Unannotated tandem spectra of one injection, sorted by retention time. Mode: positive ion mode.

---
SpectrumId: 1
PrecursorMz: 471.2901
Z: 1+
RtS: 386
MZ: [76.0699, 328.8969, 372.7278, 471.2899]
y: [0.055, 0.070, 0.066, 1.000]

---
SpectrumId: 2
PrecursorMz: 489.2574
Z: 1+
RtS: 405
MZ: [82.9452, 90.9769, 193.8601, 421.2699, 422.2711, 489.2570]
y: [0.090, 0.347, 0.044, 1.000, 0.065, 0.074]

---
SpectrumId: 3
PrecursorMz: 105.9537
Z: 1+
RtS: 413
MZ: [61.0847, 64.9277, 79.0545]
y: [0.099, 1.000, 0.055]

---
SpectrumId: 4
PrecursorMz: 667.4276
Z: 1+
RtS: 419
MZ: [345.1810, 345.2385, 346.1847, 346.2414, 363.1902]
y: [0.362, 1.000, 0.043, 0.060, 0.118]

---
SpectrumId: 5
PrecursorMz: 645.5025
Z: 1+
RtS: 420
MZ: [68.8970, 345.1808, 345.2371, 346.1827, 363.1930, 539.2387, 614.1968]
y: [0.060, 1.000, 0.532, 0.090, 0.150, 0.074, 0.074]

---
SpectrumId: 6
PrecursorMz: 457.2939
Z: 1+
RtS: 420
MZ: [81.0700, 115.0368, 116.0400, 121.1015, 123.1169, 364.2916, 457.2924]
y: [0.019, 0.438, 0.084, 0.036, 0.022, 0.025, 1.000]

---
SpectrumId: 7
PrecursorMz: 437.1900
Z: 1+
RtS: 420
MZ: [59.9694, 70.9809, 91.9115, 307.1143, 391.1576, 396.1610, 414.1734, 415.1774]
y: [0.043, 0.045, 0.058, 0.183, 0.051, 0.090, 1.000, 0.171]

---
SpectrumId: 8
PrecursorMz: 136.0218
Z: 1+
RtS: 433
MZ: [60.0554, 70.9423, 75.0930, 85.0520, 93.0699, 107.0497, 107.0858, 111.9690, 136.0219]
y: [0.022, 0.036, 0.029, 0.032, 0.047, 0.034, 0.041, 0.026, 1.000]

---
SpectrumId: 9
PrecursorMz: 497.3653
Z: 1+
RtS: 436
MZ: [66.0881, 117.0695, 290.0842, 379.1345, 422.2307, 435.6967, 479.3517, 497.3627]
y: [0.047, 0.050, 0.066, 0.097, 0.057, 0.049, 0.196, 1.000]

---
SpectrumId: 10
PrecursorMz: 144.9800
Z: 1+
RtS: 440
MZ: [62.9296, 103.9557, 121.9663, 144.9824]
y: [0.181, 0.134, 1.000, 0.049]

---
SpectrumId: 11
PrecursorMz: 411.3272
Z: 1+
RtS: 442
MZ: [80.9482, 90.9768, 130.9321, 198.2106, 259.1682, 327.2302]
y: [1.000, 0.416, 0.248, 0.275, 0.280, 0.653]

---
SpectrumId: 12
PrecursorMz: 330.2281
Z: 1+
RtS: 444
MZ: [90.9767, 91.9132, 153.0038, 155.0192, 171.0141, 220.9361, 221.1021, 223.1185, 239.1132, 307.2101]
y: [0.086, 0.041, 0.144, 0.195, 1.000, 0.050, 0.052, 0.063, 0.427, 0.070]

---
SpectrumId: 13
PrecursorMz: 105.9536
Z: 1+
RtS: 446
MZ: [64.9277, 79.0543]
y: [1.000, 0.046]

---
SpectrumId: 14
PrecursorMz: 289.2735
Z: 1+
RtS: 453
MZ: [54.0701, 67.0985, 90.9769, 109.1018, 189.9719, 220.9349, 267.0591]
y: [0.055, 0.059, 1.000, 0.063, 0.069, 0.101, 0.343]

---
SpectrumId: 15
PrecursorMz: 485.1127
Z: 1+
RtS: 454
MZ: [187.0368, 189.0715, 272.2269, 485.1137]
y: [0.030, 0.015, 0.016, 1.000]

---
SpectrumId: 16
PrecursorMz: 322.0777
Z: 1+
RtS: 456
MZ: [73.8899, 98.9281, 108.9887, 127.1641, 172.0797, 233.9217, 281.0511, 283.0323, 299.0623, 300.0633]
y: [0.074, 0.058, 0.058, 0.062, 0.072, 0.062, 0.114, 0.107, 1.000, 0.066]

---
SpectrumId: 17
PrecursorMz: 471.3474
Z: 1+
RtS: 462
MZ: [123.0424, 179.1046, 311.2339, 326.2589, 353.2831, 354.2900, 355.2932, 383.2928, 397.3098, 399.2885, 453.3335, 454.3399, 471.3455]
y: [0.084, 1.000, 0.072, 0.046, 0.113, 0.320, 0.076, 0.087, 0.045, 0.042, 0.368, 0.090, 0.647]

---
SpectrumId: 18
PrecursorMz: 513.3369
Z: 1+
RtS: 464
MZ: [54.0459, 128.8588, 179.1045, 181.8485, 354.2910, 361.2185, 361.2588, 396.7077, 513.3391]
y: [0.041, 0.052, 0.221, 0.058, 0.061, 0.466, 0.069, 0.075, 1.000]

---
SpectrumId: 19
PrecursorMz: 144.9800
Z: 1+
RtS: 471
MZ: [62.9295, 103.9557, 121.9663, 144.9823]
y: [0.182, 0.128, 1.000, 0.053]

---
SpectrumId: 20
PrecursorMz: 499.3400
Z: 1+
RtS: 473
MZ: [54.0543, 90.9770, 91.9114, 125.8611, 158.9454, 158.9643, 226.9514, 499.3394]
y: [0.012, 0.147, 0.021, 0.014, 0.014, 0.075, 0.072, 1.000]

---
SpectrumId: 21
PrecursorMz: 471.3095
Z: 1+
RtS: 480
MZ: [91.9949, 95.0976, 233.2246, 250.3118, 321.9141, 326.7236, 383.8049, 471.3069]
y: [0.048, 0.051, 0.059, 0.053, 0.058, 0.049, 0.064, 1.000]

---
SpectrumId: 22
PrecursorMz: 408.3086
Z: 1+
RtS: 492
MZ: [81.0189, 94.0265, 108.0423, 113.0087, 122.0580, 136.0737, 150.0891, 164.1048, 178.1203, 192.1362, 206.1520, 236.1615, 248.1627, 250.1781, 266.1726, 267.1761]
y: [1.000, 0.436, 0.136, 0.103, 0.098, 0.091, 0.132, 0.141, 0.153, 0.128, 0.049, 0.177, 0.123, 0.705, 0.185, 0.041]

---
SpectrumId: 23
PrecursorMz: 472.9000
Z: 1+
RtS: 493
MZ: [64.9778, 78.0595, 90.9769, 141.0731, 200.9524, 289.9491, 336.9319, 393.8289]
y: [0.863, 0.068, 0.072, 0.139, 1.000, 0.071, 0.088, 0.066]

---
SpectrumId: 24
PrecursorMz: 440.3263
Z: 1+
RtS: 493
MZ: [90.9766, 93.0705, 158.0340, 247.3112, 305.2823, 330.2840, 406.1782, 410.3343, 440.3265]
y: [0.079, 0.019, 0.197, 0.019, 0.094, 0.022, 0.020, 0.019, 1.000]

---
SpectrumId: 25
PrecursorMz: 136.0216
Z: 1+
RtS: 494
MZ: [53.9978, 59.9169, 78.9154, 91.0547, 93.0699, 107.0856, 136.0218]
y: [0.027, 0.024, 0.031, 0.050, 0.043, 0.056, 1.000]

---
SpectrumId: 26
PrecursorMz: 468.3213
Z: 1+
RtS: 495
MZ: [96.9755, 172.0496, 173.0573, 213.0892, 319.2608, 320.2632, 385.4560, 468.3218]
y: [0.014, 0.085, 0.018, 0.033, 0.206, 0.019, 0.019, 1.000]

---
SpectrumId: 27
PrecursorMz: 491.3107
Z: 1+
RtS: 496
MZ: [56.9110, 90.9770, 142.8596, 239.8897, 242.7350, 341.2439, 422.9171, 491.3122]
y: [0.064, 0.105, 0.064, 0.083, 0.070, 0.341, 0.070, 1.000]

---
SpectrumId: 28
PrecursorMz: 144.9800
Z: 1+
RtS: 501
MZ: [62.9295, 103.9557, 121.9663, 144.9823]
y: [0.192, 0.143, 1.000, 0.048]

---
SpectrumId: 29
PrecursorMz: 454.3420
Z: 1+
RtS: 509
MZ: [55.9328, 172.0495, 213.0886, 235.2737, 286.2782, 305.2813, 306.2845, 332.3510, 454.3425]
y: [0.007, 0.151, 0.030, 0.008, 0.008, 0.104, 0.013, 0.010, 1.000]

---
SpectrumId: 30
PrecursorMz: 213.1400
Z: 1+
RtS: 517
MZ: [61.0896, 65.9474, 79.9015, 80.8866, 87.1089, 88.0758, 129.0481, 131.9300, 145.0430, 149.9409, 195.1312, 197.1111, 213.1424]
y: [0.038, 0.035, 0.034, 0.038, 0.042, 0.169, 0.204, 0.081, 0.291, 0.174, 0.190, 0.058, 1.000]

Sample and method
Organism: Rattus norvegicus
Mass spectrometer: Q Exactive
Preparation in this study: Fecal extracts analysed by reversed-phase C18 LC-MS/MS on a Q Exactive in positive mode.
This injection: treatment: control diet; material: feces; setting: chronic disruption of rhythms
Title: ONR Primary - Rat - fecal
Keywords: ONR, Stool, metabolomics, sleep, GNPS
